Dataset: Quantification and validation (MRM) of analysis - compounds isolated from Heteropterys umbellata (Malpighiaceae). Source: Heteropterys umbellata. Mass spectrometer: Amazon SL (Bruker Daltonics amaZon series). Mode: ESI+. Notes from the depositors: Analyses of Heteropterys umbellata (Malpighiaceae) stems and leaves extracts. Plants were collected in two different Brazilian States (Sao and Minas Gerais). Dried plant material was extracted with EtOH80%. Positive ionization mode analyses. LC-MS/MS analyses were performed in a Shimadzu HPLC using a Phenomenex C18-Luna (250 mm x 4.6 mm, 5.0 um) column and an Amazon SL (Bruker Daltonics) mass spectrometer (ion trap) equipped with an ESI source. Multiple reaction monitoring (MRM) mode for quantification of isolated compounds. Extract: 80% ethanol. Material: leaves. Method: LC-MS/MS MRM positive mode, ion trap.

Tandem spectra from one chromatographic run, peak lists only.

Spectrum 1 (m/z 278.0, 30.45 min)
|mz|int|
|:-:|:-:|
|278.2|999|
|278.0|577|
|276.1|520|

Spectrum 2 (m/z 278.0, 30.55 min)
|mz|int|
|:-:|:-:|
|278.2|999|
|276.3|140|
|275.8|181|

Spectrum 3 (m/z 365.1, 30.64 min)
|mz|int|
|:-:|:-:|
|365.3|999|
|365.1|209|
|363.1|55|
|133.2|45|

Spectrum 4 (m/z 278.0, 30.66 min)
|mz|int|
|:-:|:-:|
|278.2|764|
|278.0|999|
|276.3|85|
|276.2|158|
|275.8|187|

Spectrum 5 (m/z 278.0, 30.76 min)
|mz|int|
|:-:|:-:|
|278.3|374|
|278.0|849|
|276.1|999|

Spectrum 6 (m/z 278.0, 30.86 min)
|mz|int|
|:-:|:-:|
|278.2|335|
|277.8|510|
|276.1|999|

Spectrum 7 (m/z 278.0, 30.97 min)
|mz|int|
|:-:|:-:|
|278.2|999|
|277.8|467|
|276.3|29|
|276.1|299|

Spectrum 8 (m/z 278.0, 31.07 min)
|mz|int|
|:-:|:-:|
|278.2|999|
|278.0|744|
|276.3|46|
|276.0|132|

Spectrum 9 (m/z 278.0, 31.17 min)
|mz|int|
|:-:|:-:|
|278.2|235|
|278.0|999|
|276.1|453|

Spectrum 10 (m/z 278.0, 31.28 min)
|mz|int|
|:-:|:-:|
|278.2|202|
|278.0|999|
|276.1|372|

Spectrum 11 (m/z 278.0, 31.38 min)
|mz|int|
|:-:|:-:|
|278.2|72|
|278.0|999|
|276.2|175|

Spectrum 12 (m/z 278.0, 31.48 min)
|mz|int|
|:-:|:-:|
|278.2|260|
|278.0|999|
|276.1|666|

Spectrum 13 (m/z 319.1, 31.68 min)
|mz|int|
|:-:|:-:|
|319.3|99|
|319.1|999|
|317.5|49|

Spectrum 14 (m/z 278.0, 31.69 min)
|mz|int|
|:-:|:-:|
|278.0|999|
|276.2|445|

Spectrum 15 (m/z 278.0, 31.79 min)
|mz|int|
|:-:|:-:|
|278.2|999|
|276.2|641|

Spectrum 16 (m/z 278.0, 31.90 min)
|mz|int|
|:-:|:-:|
|278.1|999|
|277.8|125|
|276.4|126|
|276.2|354|

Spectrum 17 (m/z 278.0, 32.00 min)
|mz|int|
|:-:|:-:|
|278.4|81|
|278.1|999|
|276.4|199|

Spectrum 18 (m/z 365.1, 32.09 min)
|mz|int|
|:-:|:-:|
|365.4|533|
|365.1|999|
|363.2|581|

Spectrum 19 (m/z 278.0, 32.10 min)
|mz|int|
|:-:|:-:|
|278.4|87|
|278.1|999|
|276.1|133|

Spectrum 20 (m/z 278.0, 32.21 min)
|mz|int|
|:-:|:-:|
|278.3|75|
|278.1|999|
|276.1|255|

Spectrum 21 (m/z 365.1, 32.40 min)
|mz|int|
|:-:|:-:|
|365.4|473|
|365.1|999|
|363.1|188|

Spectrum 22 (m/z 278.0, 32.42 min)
|mz|int|
|:-:|:-:|
|278.1|999|
|276.4|676|
|276.2|306|
|276.0|340|

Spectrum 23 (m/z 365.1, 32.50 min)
|mz|int|
|:-:|:-:|
|365.4|629|
|365.2|999|
|363.2|117|
|361.8|334|

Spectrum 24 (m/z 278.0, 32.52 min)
|mz|int|
|:-:|:-:|
|278.2|851|
|278.0|999|
|276.4|712|
|276.1|296|

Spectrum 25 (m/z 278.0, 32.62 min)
|mz|int|
|:-:|:-:|
|278.3|50|
|278.1|999|
|276.1|544|

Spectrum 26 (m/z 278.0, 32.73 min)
|mz|int|
|:-:|:-:|
|278.1|999|
|276.1|619|

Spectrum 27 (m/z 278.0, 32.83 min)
|mz|int|
|:-:|:-:|
|278.1|402|
|277.9|224|
|276.4|64|
|276.2|999|

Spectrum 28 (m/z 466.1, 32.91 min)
|mz|int|
|:-:|:-:|
|464.3|999|
|441.0|517|

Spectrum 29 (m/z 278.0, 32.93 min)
|mz|int|
|:-:|:-:|
|278.4|94|
|278.1|521|
|277.9|291|
|276.4|68|
|276.2|999|

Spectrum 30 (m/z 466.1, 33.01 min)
|mz|int|
|:-:|:-:|
|466.3|999|
|441.0|147|

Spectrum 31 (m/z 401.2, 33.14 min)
|mz|int|
|:-:|:-:|
|383.3|999|
|365.3|330|
|327.1|797|
|312.3|438|
|271.1|842|
|255.1|500|
|213.0|385|
|197.2|346|
|180.9|425|
|163.1|320|

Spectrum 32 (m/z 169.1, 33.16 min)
|mz|int|
|:-:|:-:|
|151.1|204|
|150.1|65|
|141.2|134|
|124.2|31|
|123.7|34|
|123.3|226|
|111.3|76|
|110.3|106|
|109.8|132|
|109.4|999|

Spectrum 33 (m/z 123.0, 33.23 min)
|mz|int|
|:-:|:-:|
|123.3|999|
|121.1|2|

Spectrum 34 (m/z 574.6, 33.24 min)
|mz|int|
|:-:|:-:|
|489.2|827|
|365.1|448|
|325.3|740|
|313.1|611|
|311.2|999|
|309.1|634|
|267.3|441|
|255.1|630|
|237.1|900|
|197.0|641|

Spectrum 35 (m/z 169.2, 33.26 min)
|mz|int|
|:-:|:-:|
|151.5|37|
|151.1|232|
|150.1|35|
|141.2|135|
|123.7|36|
|123.3|213|
|110.4|92|
|109.7|148|
|109.3|999|
|108.4|42|

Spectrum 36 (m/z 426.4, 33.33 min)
|mz|int|
|:-:|:-:|
|408.2|999|
|407.3|495|
|367.2|479|
|351.2|269|
|279.1|196|
|267.1|186|
|239.0|201|
|209.1|220|
|179.0|173|
|171.1|192|

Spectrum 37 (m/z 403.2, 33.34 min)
|mz|int|
|:-:|:-:|
|385.2|857|
|367.1|329|
|354.7|163|
|329.2|999|
|271.0|480|
|255.1|828|
|225.1|152|
|211.0|223|
|197.0|313|
|191.2|163|

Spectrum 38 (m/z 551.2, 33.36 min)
|mz|int|
|:-:|:-:|
|533.2|453|
|403.2|611|
|345.1|531|
|329.2|732|
|311.1|448|
|271.0|999|
|269.1|469|
|255.0|569|
|239.1|532|
|197.0|492|

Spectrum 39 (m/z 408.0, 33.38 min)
|mz|int|
|:-:|:-:|
|379.3|329|
|375.1|283|
|373.3|878|
|362.9|999|
|343.3|298|
|229.1|492|
|217.9|328|
|217.2|325|
|168.9|83|
|123.3|459|

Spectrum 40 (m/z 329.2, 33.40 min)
|mz|int|
|:-:|:-:|
|295.6|214|
|255.4|98|
|255.0|999|
|197.3|22|
|196.9|292|
|153.2|28|
|123.2|155|

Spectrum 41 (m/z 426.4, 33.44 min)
|mz|int|
|:-:|:-:|
|408.1|299|
|407.6|211|
|407.2|999|
|368.0|187|
|323.4|247|
|255.1|189|
|251.1|240|
|209.1|539|
|179.0|216|
|169.0|385|

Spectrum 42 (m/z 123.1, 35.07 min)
|mz|int|
|:-:|:-:|
|123.3|999|
|122.3|23|
